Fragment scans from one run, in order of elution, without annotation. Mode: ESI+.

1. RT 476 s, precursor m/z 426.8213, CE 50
59.986 = 100%, 55.088 = 95%, 65.683 = 90%

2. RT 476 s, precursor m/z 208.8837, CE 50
91.225 = 100%, 94.738 = 95%, 58.169 = 89%

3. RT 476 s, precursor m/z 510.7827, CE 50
122.925 = 100%, 81.095 = 48%, 91.984 = 48%, 392.359 = 45%, 305.280 = 45%

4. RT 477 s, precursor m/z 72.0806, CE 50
72.081 = 100%, 55.054 = 39%

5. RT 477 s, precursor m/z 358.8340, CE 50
122.924 = 100%, 204.341 = 90%, 67.109 = 85%, 314.894 = 76%, 76.706 = 75%, 304.716 = 73%,
143.798 = 70%

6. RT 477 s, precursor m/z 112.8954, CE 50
70.065 = 100%, 96.081 = 80%, 44.049 = 19%, 56.049 = 13%

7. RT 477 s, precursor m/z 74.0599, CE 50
46.065 = 100%, 74.060 = 8%

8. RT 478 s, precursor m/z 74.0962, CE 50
74.096 = 100%, 46.065 = 10%

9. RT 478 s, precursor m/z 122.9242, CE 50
76.094 = 100%, 80.050 = 55%, 47.014 = 18%

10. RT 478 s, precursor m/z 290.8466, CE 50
122.925 = 100%, 105.993 = 20%, 170.714 = 20%

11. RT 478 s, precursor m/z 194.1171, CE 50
135.044 = 100%, 194.117 = 63%, 58.065 = 33%, 107.049 = 23%

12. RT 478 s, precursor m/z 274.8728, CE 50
122.925 = 100%, 186.063 = 42%, 69.054 = 41%, 132.828 = 39%

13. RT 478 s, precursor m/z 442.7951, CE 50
122.924 = 100%, 220.301 = 57%, 60.413 = 51%, 55.586 = 51%, 137.865 = 49%, 132.262 = 47%

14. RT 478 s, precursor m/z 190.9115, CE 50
66.995 = 100%, 65.255 = 96%, 84.284 = 92%, 100.294 = 91%, 66.297 = 90%, 74.832 = 86%,
55.003 = 86%, 94.301 = 85%

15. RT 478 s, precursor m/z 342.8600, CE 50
110.072 = 100%, 324.954 = 51%, 266.937 = 49%, 137.258 = 48%, 67.127 = 46%, 101.561 = 45%,
65.388 = 42%

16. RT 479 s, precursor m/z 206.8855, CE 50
122.925 = 100%, 182.069 = 59%, 50.005 = 54%, 115.868 = 53%, 152.131 = 48%

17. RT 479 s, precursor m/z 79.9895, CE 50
68.501 = 100%, 57.924 = 94%, 46.873 = 91%, 72.983 = 90%, 42.754 = 90%, 46.850 = 87%,
77.069 = 86%, 53.079 = 82%

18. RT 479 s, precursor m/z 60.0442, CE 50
60.044 = 100%, 43.018 = 34%, 42.034 = 2%

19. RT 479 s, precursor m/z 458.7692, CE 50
151.535 = 100%, 90.174 = 85%, 61.256 = 84%, 112.668 = 76%, 264.904 = 74%, 111.664 = 71%

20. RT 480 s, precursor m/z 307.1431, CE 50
261.138 = 100%, 187.054 = 88%, 259.123 = 53%, 185.038 = 44%, 160.902 = 33%

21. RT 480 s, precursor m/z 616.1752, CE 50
616.175 = 100%, 498.150 = 73%, 557.163 = 69%, 497.140 = 44%, 483.127 = 13%, 482.118 = 6%,
73.070 = 5%, 468.099 = 5%

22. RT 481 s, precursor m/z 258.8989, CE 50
87.901 = 100%, 192.796 = 91%, 257.126 = 90%, 62.833 = 88%

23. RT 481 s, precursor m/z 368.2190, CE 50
110.072 = 100%, 59.432 = 59%

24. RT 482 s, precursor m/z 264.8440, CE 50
112.896 = 100%, 175.607 = 61%, 223.275 = 60%, 50.617 = 60%, 74.465 = 56%

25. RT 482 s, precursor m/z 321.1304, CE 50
68.938 = 100%, 126.336 = 88%, 82.774 = 84%, 152.257 = 81%, 211.711 = 79%, 134.507 = 74%

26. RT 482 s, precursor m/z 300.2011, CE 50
209.326 = 100%, 92.156 = 93%, 52.239 = 83%, 78.557 = 83%, 51.988 = 82%, 80.254 = 82%,
245.467 = 77%, 145.765 = 76%, 146.973 = 74%, 53.271 = 74%, 244.983 = 74%

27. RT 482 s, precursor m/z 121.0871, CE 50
74.079 = 100%, 53.098 = 18%, 108.611 = 16%, 44.067 = 16%, 53.144 = 15%, 49.253 = 15%,
78.784 = 15%, 89.434 = 15%, 73.218 = 15%, 51.370 = 14%, 44.943 = 13%

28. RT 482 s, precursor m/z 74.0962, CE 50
74.096 = 100%, 46.065 = 11%

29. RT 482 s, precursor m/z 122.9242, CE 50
76.094 = 100%, 80.049 = 53%, 83.950 = 17%, 46.003 = 15%

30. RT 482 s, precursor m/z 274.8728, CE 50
122.925 = 100%, 210.492 = 48%, 62.255 = 45%, 99.061 = 44%, 94.180 = 41%

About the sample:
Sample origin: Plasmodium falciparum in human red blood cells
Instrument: Thermo Orbitrap Exploris 240
Sample: time: 12 h; material: red blood cells; treatment: vehicle (DMSO); health: infected; strain: PfD7-GFP; chromatography: HILIC; Atlantis Premier BEH Z-HILIC (100 x 2.1mm, 1.7um)
Data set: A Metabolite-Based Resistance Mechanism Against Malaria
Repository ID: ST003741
